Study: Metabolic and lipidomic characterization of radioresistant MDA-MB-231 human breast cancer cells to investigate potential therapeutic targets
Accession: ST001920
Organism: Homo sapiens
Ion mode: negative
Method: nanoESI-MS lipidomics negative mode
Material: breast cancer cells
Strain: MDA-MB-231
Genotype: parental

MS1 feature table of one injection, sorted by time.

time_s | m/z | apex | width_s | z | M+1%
108 | 1036.8 | 1.5e3 | 2 | 1 | 103
108 | 1063.1 | 1.5e3 | 2 | 1 | 97
108 | 621.5 | 1.5e3 | 2 | - | -
108 | 623.3 | 1.5e3 | 2 | - | -
108 | 642.9 | 1.5e3 | 2 | 1 | 62
108 | 643.3 | 1.5e3 | 2 | 1 | 62
108 | 624.8 | 1.4e3 | 2 | - | -
108 | 622.5 | 1.4e3 | 2 | - | -
108 | 621.2 | 1.4e3 | 4 | - | -
108 | 601.1 | 1.4e3 | 2 | - | -
108 | 1086.6 | 1.4e3 | 2 | 1 | 91
108 | 593.1 | 1.4e3 | 4 | - | -
108 | 555.8 | 1.4e3 | 2 | - | -
108 | 831.2 | 1.3e3 | 3 | - | -
108 | 831.0 | 1.3e3 | 2 | - | -
108 | 622.9 | 1.3e3 | 3 | - | -
108 | 747.7 | 1.3e3 | 3 | 1 | 65
108 | 622.2 | 1.3e3 | 4 | - | -
108 | 635.8 | 1.3e3 | 3 | - | -
108 | 794.6 | 1.3e3 | 2 | 1 | 79
108 | 675.4 | 1.2e3 | 2 | 1 | 55
108 | 484.2 | 1.2e3 | 4 | - | -
108 | 1062.4 | 1.2e3 | 2 | - | -
108 | 718.8 | 1.2e3 | 2 | - | -
108 | 638.8 | 1.2e3 | 4 | - | -
108 | 642.1 | 1.2e3 | 4 | - | -
108 | 660.4 | 1.2e3 | 2 | - | -
108 | 820.7 | 1.2e3 | 4 | - | -
108 | 1087.0 | 1.2e3 | 2 | - | -
108 | 819.2 | 1.2e3 | 4 | 1 | 54
108 | 666.4 | 1.2e3 | 3 | - | -
108 | 666.6 | 1.2e3 | 2 | - | -
108 | 1089.0 | 1.2e3 | 2 | - | -
108 | 774.2 | 1.2e3 | 2 | - | -
108 | 830.6 | 1.1e3 | 4 | - | -
108 | 555.4 | 1.1e3 | 2 | - | -
108 | 625.6 | 1.1e3 | 3 | - | -
108 | 804.7 | 1.1e3 | 3 | - | -
108 | 748.8 | 1.1e3 | 2 | - | -
108 | 628.6 | 1.1e3 | 2 | - | -
108 | 677.3 | 1.1e3 | 2 | - | -
108 | 645.5 | 1.1e3 | 2 | - | -
108 | 1091.1 | 1.0e3 | 3 | - | -
108 | 533.4 | 1.0e3 | 2 | - | -
108 | 644.8 | 1.0e3 | 2 | - | -
108 | 658.9 | 1.0e3 | 2 | - | -
108 | 674.5 | 1.0e3 | 3 | - | -
108 | 621.8 | 1.0e3 | 3 | - | -
108 | 861.7 | 1.0e3 | 2 | - | -
108 | 554.9 | 1.0e3 | 3 | - | -
108 | 556.4 | 1.0e3 | 3 | - | -
108 | 629.5 | 1.0e3 | 2 | - | -
108 | 603.9 | 1.0e3 | 3 | - | -
108 | 605.1 | 9.9e2 | 3 | - | -
108 | 1071.2 | 9.8e2 | 2 | 1 | 70
108 | 624.0 | 9.8e2 | 3 | - | -
108 | 548.8 | 9.8e2 | 3 | - | -
108 | 805.2 | 9.8e2 | 2 | - | -
108 | 766.6 | 9.6e2 | 3 | - | -
108 | 838.7 | 9.5e2 | 4 | - | -
108 | 851.7 | 9.5e2 | 5 | - | -
108 | 1059.8 | 9.2e2 | 2 | - | -
108 | 646.3 | 9.1e2 | 2 | - | -
108 | 1015.7 | 9.1e2 | 4 | - | -
108 | 1070.8 | 9.1e2 | 4 | 1 | 77
108 | 783.2 | 9.1e2 | 3 | - | -
108 | 733.1 | 9.0e2 | 3 | - | -
108 | 1111.6 | 8.7e2 | 2 | 1 | 108
108 | 1095.9 | 8.6e2 | 3 | 1 | 91
108 | 1059.1 | 8.5e2 | 2 | - | -
108 | 678.5 | 8.5e2 | 2 | - | -
108 | 1014.9 | 8.4e2 | 3 | - | -
108 | 850.9 | 8.4e2 | 4 | - | -
108 | 667.5 | 8.4e2 | 2 | - | -
108 | 677.7 | 8.4e2 | 2 | - | -
108 | 852.1 | 8.3e2 | 4 | 1 | 86
108 | 604.5 | 8.1e2 | 3 | - | -
108 | 672.5 | 8.1e2 | 2 | - | -
108 | 1072.6 | 8.1e2 | 3 | - | -
108 | 792.1 | 8.1e2 | 4 | - | -
108 | 750.8 | 8.1e2 | 4 | - | -
108 | 651.6 | 7.9e2 | 3 | - | -
108 | 1108.9 | 7.8e2 | 2 | - | -
108 | 849.7 | 7.8e2 | 2 | - | -
108 | 486.1 | 7.8e2 | 3 | - | -
108 | 1057.5 | 7.7e2 | 4 | 1 | 105
108 | 864.6 | 7.6e2 | 2 | - | -
108 | 866.2 | 7.5e2 | 3 | - | -
108 | 814.1 | 7.5e2 | 2 | - | -
108 | 843.5 | 7.4e2 | 3 | - | -
108 | 675.1 | 7.4e2 | 3 | - | -
108 | 652.3 | 7.3e2 | 3 | - | -
108 | 1036.2 | 7.3e2 | 2 | - | -
108 | 603.6 | 7.3e2 | 3 | - | -
108 | 776.4 | 7.3e2 | 3 | - | -
108 | 808.1 | 3.9e3 | 3 | 1 | 62
108 | 611.0 | 3.9e3 | 2 | - | -
108 | 584.3 | 3.6e3 | 2 | - | -
108 | 562.4 | 3.5e3 | 3 | - | -
108 | 613.3 | 3.1e3 | 2 | 1 | 50
108 | 760.8 | 2.9e3 | 3 | 1 | 66
108 | 788.9 | 2.7e3 | 3 | 1 | 56
108 | 590.5 | 2.5e3 | 2 | 1 | 57
108 | 808.7 | 2.4e3 | 2 | - | -
108 | 807.5 | 2.4e3 | 3 | - | -
108 | 614.7 | 2.4e3 | 4 | - | -
108 | 606.5 | 2.1e3 | 2 | - | -
108 | 581.3 | 2.0e3 | 2 | - | -
108 | 640.6 | 2.0e3 | 2 | - | -
108 | 597.3 | 2.0e3 | 4 | - | -
108 | 626.5 | 1.9e3 | 2 | 1 | 65
108 | 639.9 | 1.8e3 | 2 | - | -
108 | 600.2 | 1.8e3 | 2 | - | -
108 | 510.6 | 1.8e3 | 3 | - | -
108 | 551.6 | 1.7e3 | 2 | - | -
108 | 580.3 | 1.7e3 | 4 | - | -
108 | 579.3 | 1.6e3 | 2 | - | -
108 | 577.6 | 1.6e3 | 2 | - | -
108 | 599.3 | 1.6e3 | 2 | - | -
108 | 549.5 | 1.5e3 | 2 | - | -
108 | 633.9 | 1.4e3 | 2 | - | -
108 | 506.6 | 1.3e3 | 3 | - | -
108 | 789.2 | 1.3e3 | 4 | - | -
108 | 627.3 | 1.3e3 | 2 | - | -
108 | 641.1 | 1.3e3 | 2 | - | -
108 | 644.4 | 1.1e3 | 2 | - | -
108 | 589.0 | 1.1e3 | 4 | - | -
108 | 1061.4 | 8.9e2 | 3 | - | -
108 | 1034.8 | 8.9e2 | 2 | - | -
108 | 664.5 | 8.3e2 | 2 | - | -
108 | 718.6 | 8.1e2 | 4 | - | -
108 | 1097.4 | 7.5e2 | 4 | - | -
108 | 662.2 | 7.4e2 | 3 | - | -
113 | 585.2 | 9.1e2 | 3 | 1 | 42
113 | 594.1 | 7.5e2 | 2 | 1 | 56
115 | 616.4 | 4.2e3 | 1 | 1 | 48
115 | 608.6 | 4.1e3 | 1 | - | -
115 | 787.1 | 4.0e3 | 2 | 1 | 17
115 | 509.7 | 3.9e3 | 1 | 1 | 11
115 | 808.0 | 3.9e3 | 3 | 1 | 54
115 | 610.9 | 3.7e3 | 1 | 1 | 13
115 | 536.6 | 3.7e3 | 1 | - | -
115 | 760.4 | 3.6e3 | 1 | 1 | 72
115 | 583.0 | 3.5e3 | 1 | 1 | 12
115 | 609.0 | 3.5e3 | 1 | 1 | 17
115 | 595.5 | 3.5e3 | 3 | - | -
115 | 578.5 | 3.2e3 | 1 | 1 | 55
115 | 592.5 | 3.2e3 | 1 | - | -
115 | 511.7 | 3.2e3 | 1 | 1 | 37
115 | 612.3 | 3.1e3 | 1 | 1 | 9
115 | 539.7 | 3.0e3 | 1 | - | -
115 | 760.9 | 3.0e3 | 1 | 1 | 70
115 | 631.2 | 2.9e3 | 1 | - | -
115 | 537.1 | 2.9e3 | 1 | 1 | 16
115 | 560.5 | 2.8e3 | 1 | 1 | 29
115 | 613.5 | 2.8e3 | 1 | - | -
115 | 596.4 | 2.8e3 | 1 | 1 | 33
115 | 535.2 | 2.8e3 | 1 | - | -
115 | 568.6 | 2.8e3 | 1 | - | -
115 | 576.6 | 2.7e3 | 3 | - | -
115 | 758.4 | 2.7e3 | 1 | 1 | 59
115 | 582.6 | 2.7e3 | 1 | 1 | 15
115 | 614.4 | 2.6e3 | 3 | 1 | 56
115 | 560.9 | 2.6e3 | 2 | - | -
115 | 600.5 | 2.5e3 | 1 | - | -
115 | 581.5 | 2.4e3 | 1 | - | -
115 | 589.5 | 2.4e3 | 1 | - | -
115 | 613.1 | 2.4e3 | 3 | - | -
115 | 632.3 | 2.4e3 | 1 | 1 | 11
115 | 633.4 | 2.3e3 | 4 | - | -
115 | 807.4 | 2.3e3 | 1 | - | -
115 | 540.7 | 2.3e3 | 3 | - | -
115 | 580.7 | 2.3e3 | 3 | 1 | 45
115 | 558.4 | 2.3e3 | 1 | - | -
115 | 550.6 | 2.3e3 | 1 | - | -
115 | 552.7 | 2.2e3 | 1 | - | -
115 | 590.5 | 2.2e3 | 1 | - | -
115 | 640.3 | 2.1e3 | 1 | 1 | 45
115 | 784.4 | 2.1e3 | 3 | - | -
115 | 591.5 | 2.1e3 | 2 | - | -
115 | 618.4 | 2.1e3 | 1 | - | -
115 | 577.6 | 2.0e3 | 2 | - | -
115 | 810.1 | 2.0e3 | 2 | 1 | 51
115 | 558.7 | 2.0e3 | 2 | - | -
115 | 560.1 | 2.0e3 | 1 | 1 | 41
115 | 808.8 | 2.0e3 | 1 | - | -
115 | 1040.8 | 1.9e3 | 1 | 1 | 69
115 | 567.3 | 1.9e3 | 1 | - | -
115 | 835.8 | 1.8e3 | 1 | 1 | 72
115 | 615.7 | 1.8e3 | 1 | - | -
115 | 598.7 | 1.8e3 | 1 | - | -
115 | 1041.0 | 1.8e3 | 1 | 1 | 72
115 | 785.4 | 1.8e3 | 1 | - | -
115 | 642.2 | 1.8e3 | 1 | - | -
115 | 863.9 | 1.7e3 | 1 | 1 | 67
115 | 1043.3 | 1.7e3 | 3 | 1 | 65
115 | 631.7 | 1.6e3 | 2 | - | -
115 | 626.6 | 1.6e3 | 2 | - | -
115 | 581.1 | 1.6e3 | 1 | - | -
115 | 600.0 | 1.6e3 | 1 | - | -
115 | 634.3 | 1.6e3 | 1 | - | -
115 | 833.4 | 1.5e3 | 1 | - | -
115 | 616.9 | 1.5e3 | 1 | - | -
115 | 818.5 | 1.5e3 | 2 | - | -
115 | 1067.1 | 1.5e3 | 1 | - | -
115 | 606.6 | 1.5e3 | 1 | 1 | 32
115 | 832.6 | 1.5e3 | 1 | - | -
115 | 624.3 | 1.5e3 | 2 | 1 | 54
115 | 832.1 | 1.4e3 | 1 | - | -
115 | 606.3 | 1.4e3 | 1 | - | -
115 | 533.8 | 1.4e3 | 3 | - | -
115 | 655.4 | 1.4e3 | 1 | - | -
115 | 624.8 | 1.4e3 | 2 | 1 | 55
115 | 1065.5 | 1.4e3 | 1 | 1 | 80
115 | 598.2 | 1.4e3 | 1 | - | -
115 | 599.8 | 1.4e3 | 1 | - | -
115 | 831.8 | 1.4e3 | 2 | - | -
115 | 834.1 | 1.4e3 | 1 | 1 | 70
115 | 834.6 | 1.4e3 | 1 | - | -
115 | 634.8 | 1.3e3 | 1 | 1 | 62
115 | 597.8 | 1.3e3 | 1 | - | -
115 | 806.2 | 1.3e3 | 1 | - | -
115 | 836.5 | 1.3e3 | 2 | 1 | 14
115 | 806.5 | 1.3e3 | 1 | - | -
115 | 635.2 | 1.3e3 | 1 | 1 | 64
115 | 1044.8 | 1.3e3 | 1 | 1 | 73
115 | 593.2 | 1.3e3 | 1 | - | -
115 | 1042.7 | 1.2e3 | 1 | - | -
115 | 1063.4 | 1.2e3 | 3 | 1 | 81
115 | 1040.4 | 1.2e3 | 3 | 1 | 85
115 | 654.7 | 1.2e3 | 2 | 1 | 67
115 | 656.2 | 1.2e3 | 3 | - | -
115 | 1066.1 | 1.2e3 | 1 | - | -
115 | 1039.5 | 1.2e3 | 1 | - | -
115 | 1041.4 | 1.2e3 | 1 | - | -
115 | 1039.1 | 1.1e3 | 1 | 1 | 91
115 | 1068.6 | 1.1e3 | 1 | - | -
115 | 1045.4 | 1.1e3 | 2 | 1 | 56
115 | 790.4 | 1.1e3 | 1 | 1 | 64
115 | 794.5 | 1.1e3 | 1 | - | -
115 | 783.5 | 1.1e3 | 3 | 1 | 26
115 | 578.1 | 1.1e3 | 1 | - | -
115 | 556.6 | 1.1e3 | 1 | - | -
115 | 582.2 | 1.1e3 | 2 | - | -
115 | 534.1 | 1.1e3 | 3 | - | -
115 | 648.6 | 1.1e3 | 1 | - | -
115 | 1037.4 | 1.1e3 | 1 | 1 | 15
115 | 1064.4 | 1.0e3 | 2 | 1 | 88
115 | 656.7 | 1.0e3 | 3 | - | -
115 | 1062.7 | 1.0e3 | 2 | 1 | 97
115 | 639.7 | 1.0e3 | 1 | - | -
115 | 601.2 | 1.0e3 | 1 | - | -
115 | 790.8 | 1.0e3 | 1 | 1 | 70
115 | 604.6 | 1.0e3 | 2 | - | -
115 | 591.0 | 9.9e2 | 2 | - | -
115 | 1045.1 | 9.8e2 | 1 | 1 | 65
115 | 644.5 | 9.8e2 | 1 | - | -
115 | 644.1 | 9.7e2 | 3 | - | -
115 | 774.7 | 9.7e2 | 3 | - | -
115 | 748.7 | 9.7e2 | 1 | 1 | 76
115 | 602.6 | 9.6e2 | 3 | - | -
115 | 641.9 | 9.6e2 | 3 | - | -
115 | 636.6 | 9.4e2 | 1 | - | -
115 | 658.4 | 9.4e2 | 2 | - | -
115 | 639.3 | 9.4e2 | 1 | - | -
115 | 621.6 | 9.3e2 | 1 | - | -
115 | 768.6 | 9.2e2 | 1 | - | -
115 | 550.1 | 9.2e2 | 1 | - | -
115 | 659.1 | 9.0e2 | 4 | - | -
115 | 732.4 | 9.0e2 | 3 | - | -
115 | 757.7 | 9.0e2 | 1 | - | -
115 | 599.4 | 9.0e2 | 3 | - | -
115 | 1089.4 | 9.0e2 | 4 | - | -
115 | 621.3 | 8.8e2 | 1 | - | -
115 | 647.4 | 8.7e2 | 4 | - | -
115 | 630.1 | 8.6e2 | 1 | - | -
115 | 1090.7 | 8.4e2 | 3 | - | -
115 | 623.2 | 8.4e2 | 3 | - | -
115 | 483.6 | 8.3e2 | 2 | - | -
115 | 1088.1 | 8.1e2 | 3 | - | -
115 | 814.1 | 7.9e2 | 1 | 1 | 32
115 | 838.6 | 7.9e2 | 1 | 1 | 70
115 | 1013.9 | 7.8e2 | 1 | 1 | 101
115 | 575.7 | 7.8e2 | 2 | - | -
115 | 654.3 | 7.7e2 | 3 | - | -
115 | 1091.4 | 7.7e2 | 1 | 1 | 90
115 | 1051.5 | 7.6e2 | 3 | - | -
115 | 533.1 | 7.6e2 | 3 | - | -
115 | 602.2 | 7.5e2 | 1 | - | -
115 | 482.8 | 7.4e2 | 1 | - | -
116 | 536.9 | 1.5e3 | 2 | 1 | 46
116 | 594.1 | 1.1e3 | 2 | 1 | 30
116 | 562.3 | 1.0e3 | 1 | - | -
116 | 559.0 | 9.2e2 | 1 | - | -
116 | 566.2 | 8.7e2 | 1 | - | -
116 | 586.0 | 7.9e2 | 2 | - | -
116 | 586.8 | 7.7e2 | 1 | - | -
116 | 565.2 | 7.6e2 | 1 | - | -
116 | 787.8 | 7.4e2 | 2 | 1 | 52
